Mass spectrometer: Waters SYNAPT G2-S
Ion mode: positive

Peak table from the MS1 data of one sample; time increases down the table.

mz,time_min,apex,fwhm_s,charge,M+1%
100.926,0.97,7.4e2,15,-,-
230.887,1.05,1.5e3,9,-,-
110.002,1.05,1.2e3,8,-,-
214.915,1.05,1.1e3,8,-,-
100.950,1.05,1.0e3,8,-,-
246.860,1.05,8.4e2,13,-,-
82.007,1.05,8.4e2,8,-,-
139.957,1.05,7.9e2,7,-,-
141.977,1.05,7.4e2,9,-,-
156.037,1.45,7.3e2,22,-,-
137.959,2.42,7.9e2,22,-,-
171.144,2.70,7.9e2,15,-,-
191.937,3.14,7.9e2,6,-,-
139.981,3.40,9.5e2,9,-,-
214.915,3.81,1.1e3,5,-,-
171.144,4.11,8.0e2,5,-,-
98.955,4.25,9.6e2,30,-,-
194.114,4.36,1.0e3,43,-,-
173.073,4.50,1.7e3,28,-,-
230.887,4.71,7.5e2,12,-,-
217.101,5.01,5.5e3,18,-,-
219.051,5.18,1.4e3,23,-,-
157.078,5.21,2.7e3,30,-,-
171.144,5.37,8.9e2,25,-,-
173.074,5.41,8.2e2,10,-,-
102.006,5.44,8.6e2,12,-,-
261.129,5.49,2.4e3,10,-,-
158.091,5.79,1.0e3,12,-,-
283.174,5.86,9.4e2,1,-,-
305.158,5.86,1.6e3,5,-,-
125.980,5.86,8.0e2,6,-,-
283.176,5.87,1.1e3,6,-,-
144.075,5.92,8.6e2,5,-,-
194.114,6.00,1.0e3,4,-,-
171.145,6.00,8.6e2,6,-,-
214.914,6.13,9.1e2,10,-,-
327.203,6.19,1.7e3,5,-,-
349.186,6.23,1.4e3,5,-,-
231.118,6.30,1.0e3,15,-,-
213.106,6.40,3.5e3,13,1,17
194.112,6.48,8.3e2,9,-,-
371.232,6.49,2.2e3,6,-,-
393.215,6.51,1.2e3,6,-,-
388.259,6.51,1.1e3,6,-,-
257.099,6.51,1.1e3,6,-,-
173.074,6.51,1.1e3,9,-,-
409.189,6.51,7.6e2,6,-,-
104.002,6.60,1.3e3,8,-,-
216.126,6.63,2.2e3,10,-,-
231.097,6.65,8.0e2,13,-,-
215.122,6.67,2.3e4,12,-,-
231.093,6.67,8.5e2,5,-,-
277.095,6.71,1.7e3,10,-,-
437.244,6.76,1.0e3,5,1,22
432.289,6.77,2.3e3,5,1,28
415.260,6.77,1.7e3,5,1,20
476.318,6.98,2.6e3,5,-,-
459.289,6.98,1.7e3,5,-,-
481.273,6.98,7.7e2,6,1,45
199.090,7.01,1.1e3,13,-,-
259.150,7.10,9.0e2,9,-,-
156.037,7.10,7.5e2,8,-,-
520.346,7.12,3.4e3,4,1,30
503.318,7.12,1.0e3,4,1,30
213.107,7.14,8.6e2,8,-,-
214.914,7.15,9.5e2,18,-,-
564.374,7.23,3.0e3,5,1,23
547.346,7.23,7.6e2,4,-,-
102.006,7.25,7.4e2,5,-,-
608.404,7.35,2.8e3,3,1,24
194.113,7.35,7.5e2,8,-,-
366.143,7.42,7.6e2,5,-,-
652.432,7.44,1.3e3,5,1,32
104.002,7.49,8.5e2,8,-,-
287.146,7.49,9.8e2,18,-,-
944.378,7.49,9.7e2,8,-,-
696.461,7.51,9.4e2,4,-,-
289.162,7.51,8.6e2,8,-,-
340.211,7.52,8.2e2,6,-,-
182.186,7.57,3.2e4,6,1,13
271.151,7.63,6.3e3,8,1,16
251.184,7.63,1.2e3,13,-,-
335.141,7.65,1.3e3,10,-,-
273.167,7.68,3.9e4,11,1,12
289.141,7.68,1.5e3,11,-,-
239.087,7.74,3.0e4,8,1,9
217.104,7.74,1.5e4,8,1,12
173.076,7.74,1.0e4,8,1,9
155.065,7.74,5.5e3,8,1,10
111.037,7.74,2.7e3,8,-,-
255.062,7.74,1.4e3,8,-,-
199.093,7.74,1.1e3,8,-,-
229.139,7.77,1.0e4,15,1,16
243.118,7.77,1.0e3,11,-,-
277.140,7.97,7.4e2,8,-,-
227.056,7.98,1.3e3,6,-,-
243.029,7.98,7.9e2,5,-,-
236.165,8.00,2.9e3,22,1,20
185.111,8.05,5.5e3,7,1,6
104.064,8.08,8.9e2,16,-,-
257.135,8.11,1.3e4,7,1,15
177.123,8.22,2.1e3,6,-,-
331.212,8.23,7.8e3,8,1,15
96.954,8.23,2.9e3,273,-,-
309.228,8.23,1.2e3,8,-,-
255.119,8.28,2.3e3,8,-,-
179.103,8.29,1.0e3,10,-,-
329.196,8.34,2.0e3,7,1,12
161.091,8.37,2.6e3,6,-,-
171.145,8.38,2.2e3,9,-,-
133.058,8.38,1.5e3,6,-,-
233.076,8.42,2.4e4,7,1,12
149.054,8.42,1.1e4,7,1,10
105.027,8.42,2.9e3,7,-,-
118.059,8.44,1.1e3,9,-,-
194.115,8.44,7.5e2,23,-,-
211.060,8.49,7.5e2,10,-,-
277.104,8.55,2.8e3,4,1,16
213.106,8.55,1.2e3,16,-,-
301.162,8.58,1.2e3,8,-,-
125.980,8.59,7.4e2,12,-,-
232.987,8.62,8.0e3,7,-,-
234.984,8.62,5.9e3,7,1,8
170.992,8.62,3.1e3,7,-,-
108.998,8.62,1.3e3,4,-,-
172.989,8.62,8.2e2,7,-,-
367.273,8.75,9.9e2,7,-,-
389.257,8.77,1.6e3,7,-,-
138.038,8.77,1.2e3,17,-,-
331.154,8.77,9.8e2,7,-,-
315.180,8.81,1.1e4,6,1,17
101.053,8.81,8.8e2,6,-,-
118.022,8.81,8.0e2,8,-,-
251.017,8.81,7.6e2,23,-,-
233.075,8.82,1.2e3,12,-,-
171.145,8.82,9.6e2,31,-,-
235.044,8.84,8.5e2,44,-,-
76.998,8.93,1.2e3,17,-,-
137.036,8.94,6.9e3,40,-,-
103.949,8.97,9.5e2,57,-,-
178.064,8.98,1.2e3,27,-,-
151.052,8.98,9.2e2,17,-,-
173.160,8.99,1.1e3,5,-,-
313.163,9.01,2.9e3,5,1,15
118.025,9.01,7.7e2,28,-,-
219.171,9.03,7.8e2,3,-,-
266.172,9.06,3.7e3,4,-,-
226.177,9.06,3.7e3,6,1,22
208.166,9.06,2.0e3,6,-,-
180.171,9.06,1.9e3,4,-,-
198.181,9.06,8.2e2,4,-,-
137.982,9.12,1.7e3,205,-,-
257.135,9.12,7.5e2,8,-,-
177.123,9.19,7.3e2,7,-,-
270.962,9.21,6.7e3,5,1,7
268.966,9.21,5.8e3,5,1,11
208.968,9.21,1.2e3,5,-,-
292.946,9.21,9.7e2,5,-,-
290.948,9.21,8.8e2,5,-,-
170.992,9.21,8.1e2,6,-,-
144.976,9.23,1.8e3,6,-,-
206.970,9.23,1.3e3,5,-,-
236.160,9.23,1.0e3,7,-,-
173.076,9.23,7.4e2,9,-,-
225.041,9.24,9.3e2,5,-,-
299.111,9.26,3.0e3,5,-,-
315.086,9.27,7.4e2,5,-,-
284.959,9.36,1.0e3,4,-,-
286.958,9.36,1.0e3,6,-,-
373.224,9.37,2.6e3,6,1,19
213.143,9.41,1.9e4,6,1,12
163.070,9.43,4.2e3,11,1,12
105.027,9.43,2.5e3,13,-,-
218.151,9.49,1.5e3,9,-,-
261.108,9.51,3.4e4,12,1,13
277.083,9.51,1.7e3,8,-,-
233.112,9.56,7.9e2,10,-,-
308.208,9.60,8.9e2,17,-,-
371.207,9.60,8.7e2,6,-,-
227.121,9.62,8.5e2,8,-,-
191.139,9.63,7.4e2,15,-,-
283.151,9.65,1.5e3,12,-,-
243.157,9.65,1.1e3,8,-,-
149.017,9.68,8.8e2,10,-,-
228.193,9.69,1.6e3,9,-,-
268.187,9.69,7.9e2,9,-,-
211.166,9.69,7.4e2,7,-,-
250.176,9.71,9.1e3,7,1,16
193.154,9.71,1.6e3,9,-,-
175.144,9.71,1.4e3,7,-,-
266.151,9.71,1.4e3,10,-,-
192.134,9.74,2.4e3,6,-,-
181.118,9.80,1.5e3,4,-,-
259.092,9.82,2.2e3,6,-,-
343.298,9.82,2.2e3,6,-,-
297.217,9.82,8.5e2,7,-,-
381.256,9.85,1.2e4,6,1,21
365.281,9.85,6.3e3,6,1,18
240.230,9.85,5.3e3,6,-,-
365.173,9.85,2.0e3,6,-,-
381.148,9.85,1.6e3,6,-,-
343.193,9.85,8.1e2,5,-,-
249.183,9.92,3.0e3,7,-,-
244.262,9.92,2.5e3,9,-,-
305.153,9.92,1.6e3,7,-,-
289.178,9.92,1.5e3,7,-,-
158.148,9.95,7.1e3,7,-,-
397.168,9.95,9.7e2,7,-,-
102.085,9.95,8.2e2,8,-,-
325.214,10.00,2.4e3,10,-,-
365.208,10.00,2.1e3,10,1,15
381.184,10.00,1.8e3,8,-,-
195.135,10.00,7.4e2,12,-,-
288.290,10.02,5.7e3,8,1,17
214.250,10.02,3.6e3,10,-,-
225.146,10.02,7.6e2,12,-,-
244.261,10.05,4.5e3,6,1,16
172.165,10.05,4.0e3,6,-,-
228.265,10.05,3.7e3,8,1,16
230.245,10.05,3.5e3,7,-,-
627.240,10.05,3.5e3,8,1,33
611.265,10.05,2.1e3,8,1,25
304.286,10.05,1.9e3,10,-,-
271.187,10.09,4.6e3,7,-,-
264.081,10.12,3.2e3,9,-,-
237.146,10.13,1.3e3,11,-,-
219.135,10.13,9.7e2,4,-,-
255.156,10.15,3.1e3,5,-,-
191.139,10.15,1.1e3,11,-,-
99.506,10.15,9.8e2,7,-,-
171.133,10.19,1.4e3,7,-,-
299.184,10.20,2.3e3,6,1,15
437.270,10.20,7.4e2,9,-,-
395.174,10.21,2.0e3,5,1,30
373.191,10.23,2.0e3,10,1,18
257.117,10.23,1.3e3,5,-,-
411.149,10.25,2.4e3,6,-,-
281.102,10.29,1.1e3,13,-,-
271.187,10.29,8.9e2,6,-,-
149.018,10.32,1.0e4,8,-,-
245.077,10.32,9.7e3,8,-,-
163.034,10.32,2.2e3,8,-,-
209.150,10.32,1.1e3,11,-,-
267.157,10.32,8.4e2,11,-,-
172.166,10.32,7.8e2,9,-,-
173.075,10.35,7.6e2,31,-,-
350.991,10.44,5.6e3,6,-,-
785.310,10.44,3.8e3,6,1,43
327.010,10.44,3.7e3,6,-,-
460.205,10.44,3.0e3,10,1,16
476.180,10.44,2.5e3,13,1,27
769.336,10.44,1.9e3,9,-,-
419.181,10.44,1.1e3,10,-,-
764.377,10.44,9.0e2,6,-,-
350.258,10.47,3.0e3,29,1,34
295.195,10.47,7.4e2,30,-,-
271.263,10.50,9.2e2,29,-,-
252.121,10.54,2.3e3,4,-,-
215.123,10.55,1.8e3,10,-,-
553.201,10.55,1.3e3,8,1,25
645.416,10.55,1.2e3,10,-,-
601.395,10.55,1.0e3,12,2,103
537.225,10.55,1.0e3,9,-,-
755.236,10.55,8.6e2,6,-,-
214.123,10.58,5.7e3,8,-,-
278.098,10.58,3.0e3,8,-,-
557.366,10.58,1.7e3,6,2,39
579.379,10.58,1.6e3,8,2,38
623.408,10.58,1.3e3,12,-,-
278.172,10.58,7.6e2,8,-,-
523.188,10.63,2.6e3,11,-,-
535.348,10.63,1.2e3,10,-,-
357.305,10.63,1.1e3,37,-,-
513.332,10.63,8.2e2,8,-,-
304.301,10.67,4.8e3,6,-,-
316.323,10.67,1.2e3,12,-,-
409.290,10.70,5.3e3,7,1,27
393.314,10.70,2.2e3,5,-,-
272.294,10.70,1.8e3,14,-,-
267.157,10.70,8.0e2,8,-,-
209.187,10.75,2.7e3,10,-,-
161.091,10.77,1.1e3,25,-,-
329.289,10.77,1.1e3,40,-,-
239.159,10.84,2.1e3,4,-,-
241.175,10.84,1.4e3,9,-,-
399.155,10.84,9.8e2,7,-,-
356.302,10.86,3.9e3,56,-,-
364.080,10.86,1.1e3,14,-,-
377.174,10.86,8.5e2,12,-,-
285.204,10.89,4.8e3,6,1,14
307.250,10.89,1.7e3,6,-,-
329.232,10.89,1.4e3,12,-,-
516.254,10.89,9.2e2,6,-,-
89.053,10.89,8.5e2,10,-,-
151.091,10.89,8.4e2,20,-,-
133.058,10.89,8.2e2,18,-,-
327.219,10.92,7.8e2,7,-,-
337.237,10.94,2.9e3,13,-,-
370.318,10.94,2.1e3,34,1,40
353.212,10.94,1.7e3,19,1,28
135.111,10.94,1.1e3,23,-,-
523.207,10.94,1.0e3,10,1,27
309.185,10.94,1.0e3,12,-,-
191.175,10.94,1.0e3,13,-,-
507.231,10.94,8.8e2,22,-,-
253.215,10.94,7.7e2,7,-,-
293.209,10.97,3.3e3,12,1,21
285.095,10.97,3.2e3,8,-,-
337.108,11.00,4.7e4,7,1,18
149.054,11.00,1.2e4,7,-,-
186.181,11.00,5.4e3,12,-,-
451.183,11.00,3.7e3,11,-,-
105.027,11.00,2.4e3,9,-,-
395.213,11.00,1.5e3,19,-,-
341.199,11.00,1.4e3,13,-,-
381.135,11.00,7.9e2,10,-,-
435.208,11.06,3.1e3,9,-,-
597.249,11.06,1.5e3,7,-,-
253.140,11.06,1.4e3,7,-,-
357.242,11.06,1.3e3,11,-,-
307.190,11.06,9.7e2,15,-,-
581.274,11.06,7.4e2,10,-,-
281.173,11.14,1.4e3,19,-,-
283.187,11.14,1.1e3,21,-,-
370.320,11.14,1.1e3,11,-,-
338.345,11.14,8.4e2,56,-,-
839.323,11.17,2.0e4,9,1,45
823.348,11.17,1.5e4,9,1,41
818.393,11.17,7.1e3,9,1,42
314.344,11.17,3.1e3,7,-,-
783.350,11.17,1.0e3,7,-,-
671.291,11.17,9.8e2,9,-,-
332.334,11.20,1.3e4,9,1,25
354.288,11.20,1.2e4,7,1,20
430.896,11.20,1.2e4,11,-,-
432.893,11.20,9.1e3,7,-,-
428.898,11.20,5.0e3,11,-,-
318.924,11.20,3.8e3,7,-,-
175.129,11.20,3.7e3,9,-,-
434.890,11.20,3.3e3,9,-,-
103.069,11.20,3.3e3,9,-,-
359.244,11.20,3.2e3,7,-,-
403.367,11.20,2.9e3,9,-,-
283.262,11.20,2.3e3,9,-,-
322.918,11.20,2.3e3,7,-,-
208.949,11.20,2.1e3,7,-,-
98.978,11.20,1.3e3,9,-,-
322.182,11.26,1.3e3,13,-,-
284.331,11.32,5.7e3,5,-,-
251.163,11.32,1.6e3,11,-,-
400.344,11.32,1.0e3,8,-,-
211.108,11.32,8.6e2,6,-,-
669.288,11.32,8.3e2,5,-,-
273.109,11.35,4.9e3,6,-,-
372.352,11.35,4.6e3,6,-,-
149.018,11.35,2.6e3,6,-,-
436.354,11.35,8.9e2,23,-,-
241.176,11.38,1.9e3,10,-,-
227.198,11.38,1.1e3,20,-,-
270.101,11.38,1.1e3,18,-,-
217.102,11.38,8.6e2,42,-,-
211.166,11.40,7.3e2,23,-,-
326.380,11.42,1.2e4,8,1,23
413.143,11.42,1.3e3,48,1,44
200.197,11.47,3.4e3,8,-,-
299.220,11.47,1.4e3,9,-,-
199.165,11.47,1.1e3,9,-,-
416.379,11.47,9.2e2,10,-,-
255.192,11.47,7.8e2,10,-,-
327.080,11.51,2.4e4,8,-,-
479.283,11.51,1.2e3,9,-,-
194.113,11.51,7.3e2,10,-,-
358.372,11.53,1.2e3,4,-,-
295.188,11.53,7.7e2,15,-,-
163.071,11.55,1.5e3,6,-,-
307.096,11.57,2.4e3,7,-,-
397.168,11.57,2.0e3,42,1,36
823.348,11.57,1.6e3,10,-,-
322.182,11.57,1.1e3,14,-,-
818.395,11.57,9.9e2,25,-,-
323.186,11.57,7.3e2,14,-,-
399.363,11.60,1.2e3,5,-,-
358.176,11.60,8.1e2,32,-,-
285.095,11.62,1.7e3,10,-,-
237.182,11.62,1.1e3,9,-,-
181.118,11.62,1.0e3,8,-,-
435.211,11.62,7.5e2,17,-,-
289.154,11.64,6.9e3,8,-,-
98.978,11.64,5.5e3,8,-,-
211.106,11.64,4.1e3,8,-,-
267.171,11.64,3.6e3,11,-,-
155.041,11.64,3.4e3,8,-,-
425.296,11.64,1.1e3,11,-,-
195.170,11.64,8.3e2,11,-,-
161.091,11.70,9.4e3,7,1,11
235.167,11.70,8.6e3,10,1,25
249.183,11.70,6.4e3,9,1,16
357.174,11.70,2.5e3,54,-,-
133.058,11.70,2.1e3,11,-,-
360.367,11.70,1.8e3,7,-,-
